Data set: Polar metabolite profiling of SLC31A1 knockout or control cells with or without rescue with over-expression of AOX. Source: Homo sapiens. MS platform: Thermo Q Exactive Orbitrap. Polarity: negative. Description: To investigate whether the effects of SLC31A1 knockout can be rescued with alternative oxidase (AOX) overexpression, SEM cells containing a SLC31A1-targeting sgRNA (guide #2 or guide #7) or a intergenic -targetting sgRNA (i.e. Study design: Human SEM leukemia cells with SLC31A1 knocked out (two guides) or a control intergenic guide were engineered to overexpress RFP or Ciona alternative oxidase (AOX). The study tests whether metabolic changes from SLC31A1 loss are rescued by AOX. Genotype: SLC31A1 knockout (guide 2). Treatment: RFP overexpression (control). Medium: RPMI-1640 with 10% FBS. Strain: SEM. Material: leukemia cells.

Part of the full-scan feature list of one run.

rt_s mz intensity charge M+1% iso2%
694 123.056 8.1e4 - - -
694 88.996 7.8e4 - - -
696 312.008 1.8e5 - - -
696 471.100 1.2e5 1 42 -
696 209.976 8.5e4 - - -
697 186.005 4.8e5 - - -
697 231.015 2.6e5 - - -
697 231.051 1.1e5 - - -
697 225.538 8.5e4 - - -
699 425.095 4.3e5 1 21 -
699 210.973 3.0e5 - - -
699 617.157 2.6e5 1 18 -
699 288.950 2.4e5 - - -
699 142.015 2.1e5 - - -
699 363.094 2.0e5 1 22 -
699 452.083 1.8e5 - - -
699 187.025 1.6e5 - - -
699 197.999 9.4e4 - - -
699 328.980 8.3e4 - - -
699 139.004 7.9e4 - - -
699 140.035 7.6e4 - - -
700 313.004 7.6e5 - - -
700 293.052 4.1e5 - - -
700 112.988 3.5e5 - - -
700 272.041 1.7e5 - - -
700 88.991 1.7e5 - - -
700 185.112 1.0e5 - - -
700 308.073 9.2e4 - - -
700 306.998 7.9e4 - - -
700 154.007 7.3e4 - - -
700 270.939 7.3e4 - - -
702 96.960 1.4e6 - - -
702 105.019 7.7e5 - - -
702 217.036 5.5e5 1 8 -
702 265.020 4.5e5 - - -
702 365.037 3.2e5 - - -
702 118.942 1.2e5 - - -
702 172.958 8.9e4 - - -
702 114.056 7.9e4 - - -
702 98.956 7.6e4 - - -
